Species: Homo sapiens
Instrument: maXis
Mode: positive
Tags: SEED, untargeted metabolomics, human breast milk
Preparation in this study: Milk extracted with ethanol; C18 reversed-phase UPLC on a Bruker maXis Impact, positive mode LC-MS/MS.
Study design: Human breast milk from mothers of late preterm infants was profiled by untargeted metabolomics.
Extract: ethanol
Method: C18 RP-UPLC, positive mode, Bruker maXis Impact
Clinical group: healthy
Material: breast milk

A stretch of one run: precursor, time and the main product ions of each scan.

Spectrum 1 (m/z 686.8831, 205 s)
119.080 : 97; 183.148 : 63; 195.078 : 33; 211.143 : 47; 230.111 : 100; 282.183 : 35; 365.206 : 34; 413.733 : 32; 572.328 : 55; 572.830 : 38

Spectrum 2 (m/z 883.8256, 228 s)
205.118 : 53; 227.175 : 49; 230.113 : 46; 280.162 : 50; 540.797 : 53; 572.328 : 100; 572.831 : 68; 589.322 : 54; 729.407 : 51; 862.481 : 87

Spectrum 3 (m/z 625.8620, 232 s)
116.069 : 2; 393.970 : 3; 477.988 : 5; 540.006 : 6; 541.010 : 11; 558.019 : 4; 559.016 : 3; 622.030 : 40; 623.031 : 100; 624.032 : 18

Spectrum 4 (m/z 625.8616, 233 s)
393.967 : 2; 475.989 : 2; 477.989 : 4; 478.990 : 3; 540.006 : 9; 541.007 : 8; 559.020 : 4; 622.029 : 35; 623.032 : 100; 624.033 : 17

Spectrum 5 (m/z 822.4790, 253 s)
115.086 : 14; 226.118 : 31; 323.173 : 18; 354.177 : 29; 400.232 : 19; 606.330 : 15; 660.346 : 100; 661.350 : 33; 759.417 : 23; 760.417 : 14

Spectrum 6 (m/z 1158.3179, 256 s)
199.180 : 58; 227.175 : 100; 572.329 : 28; 711.404 : 31; 784.943 : 48; 862.479 : 45; 871.004 : 28; 1143.657 : 77; 1144.658 : 44; 1158.315 : 40

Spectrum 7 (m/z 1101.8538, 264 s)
126.055 : 25; 138.056 : 15; 144.063 : 24; 186.075 : 63; 204.086 : 100; 325.186 : 22; 366.139 : 80; 396.224 : 27; 509.303 : 13; 622.393 : 13

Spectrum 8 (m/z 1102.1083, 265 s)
126.055 : 47; 138.055 : 26; 144.064 : 21; 169.133 : 18; 186.075 : 70; 204.086 : 89; 325.186 : 29; 366.139 : 100; 367.142 : 19; 396.222 : 33

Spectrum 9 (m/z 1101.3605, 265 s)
126.054 : 25; 138.054 : 18; 144.064 : 22; 186.075 : 51; 204.085 : 100; 205.090 : 15; 325.185 : 31; 366.138 : 74; 367.135 : 12; 396.224 : 25

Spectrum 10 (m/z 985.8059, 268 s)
136.075 : 46; 169.132 : 58; 197.127 : 64; 280.164 : 68; 325.187 : 61; 396.224 : 60; 426.234 : 54; 522.795 : 100; 523.296 : 64; 763.411 : 70

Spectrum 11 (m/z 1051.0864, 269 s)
205.118 : 59; 251.138 : 100; 279.133 : 98; 280.165 : 57; 298.175 : 54; 325.186 : 73; 396.224 : 60; 426.236 : 65; 572.329 : 89; 572.834 : 60

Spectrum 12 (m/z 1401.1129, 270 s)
221.129 : 22; 249.122 : 26; 251.138 : 100; 279.132 : 92; 287.158 : 26; 297.142 : 22; 315.152 : 23; 325.187 : 33; 509.310 : 30; 622.394 : 22

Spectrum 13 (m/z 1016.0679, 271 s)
143.117 : 67; 169.133 : 77; 197.128 : 71; 325.186 : 100; 396.224 : 80; 509.309 : 63; 572.331 : 71; 973.292 : 86; 973.541 : 92; 973.793 : 73

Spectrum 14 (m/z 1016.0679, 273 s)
143.117 : 76; 169.133 : 78; 197.127 : 61; 325.187 : 100; 396.225 : 81; 509.309 : 49; 572.328 : 50; 862.479 : 43; 973.289 : 43; 973.542 : 59

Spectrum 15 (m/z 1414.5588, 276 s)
183.148 : 47; 211.144 : 46; 213.158 : 39; 310.212 : 100; 354.176 : 28; 395.300 : 33; 423.297 : 49; 453.243 : 37; 552.314 : 34; 1414.554 : 30

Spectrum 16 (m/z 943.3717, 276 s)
183.148 : 76; 185.164 : 82; 205.119 : 48; 211.143 : 75; 213.160 : 100; 280.164 : 47; 310.211 : 58; 354.176 : 76; 453.245 : 52; 552.316 : 58

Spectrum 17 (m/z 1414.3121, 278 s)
183.149 : 71; 185.165 : 31; 211.143 : 40; 213.160 : 43; 310.212 : 100; 354.179 : 29; 395.301 : 27; 423.296 : 59; 453.248 : 24; 552.319 : 40

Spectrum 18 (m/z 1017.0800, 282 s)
169.133 : 100; 197.128 : 73; 205.116 : 20; 325.185 : 37; 396.225 : 34; 509.308 : 27; 572.331 : 30; 572.824 : 22; 592.344 : 21; 862.476 : 21

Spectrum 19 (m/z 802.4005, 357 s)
152.070 : 20; 337.274 : 73; 338.276 : 20; 538.295 : 14; 556.303 : 100; 557.306 : 32; 586.314 : 15; 604.324 : 13; 766.380 : 8; 802.404 : 9

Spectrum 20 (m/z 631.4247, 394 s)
317.179 : 33; 318.180 : 6; 333.202 : 3; 335.189 : 100; 336.191 : 20; 337.188 : 3; 351.162 : 3; 353.200 : 43; 354.206 : 9; 595.409 : 4

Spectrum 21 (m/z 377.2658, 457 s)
131.003 : 11; 149.012 : 9; 319.196 : 9; 320.199 : 4; 337.205 : 27; 338.208 : 7; 374.750 : 4; 377.266 : 100

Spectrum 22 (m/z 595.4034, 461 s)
317.178 : 100; 318.183 : 19; 323.195 : 4; 335.188 : 89; 336.192 : 18; 509.278 : 11

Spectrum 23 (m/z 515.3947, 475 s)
112.027 : 13; 131.001 : 10; 223.047 : 26; 231.142 : 48; 313.207 : 19; 331.215 : 27; 350.257 : 100; 350.758 : 42; 351.262 : 9; 387.240 : 23

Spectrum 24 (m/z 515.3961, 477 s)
112.028 : 19; 223.049 : 23; 231.143 : 54; 313.204 : 23; 331.213 : 31; 350.256 : 100; 350.759 : 42; 351.259 : 15; 387.241 : 19; 405.249 : 12

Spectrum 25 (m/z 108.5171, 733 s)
57.937 : 89; 88.003 : 100; 90.948 : 38; 97.007 : 35; 101.946 : 59; 102.954 : 22; 106.014 : 57

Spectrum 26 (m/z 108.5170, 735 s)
57.937 : 21; 72.937 : 14; 87.004 : 23; 88.004 : 9; 90.947 : 26; 97.009 : 11; 97.953 : 10; 99.947 : 100; 100.945 : 26; 101.948 : 8
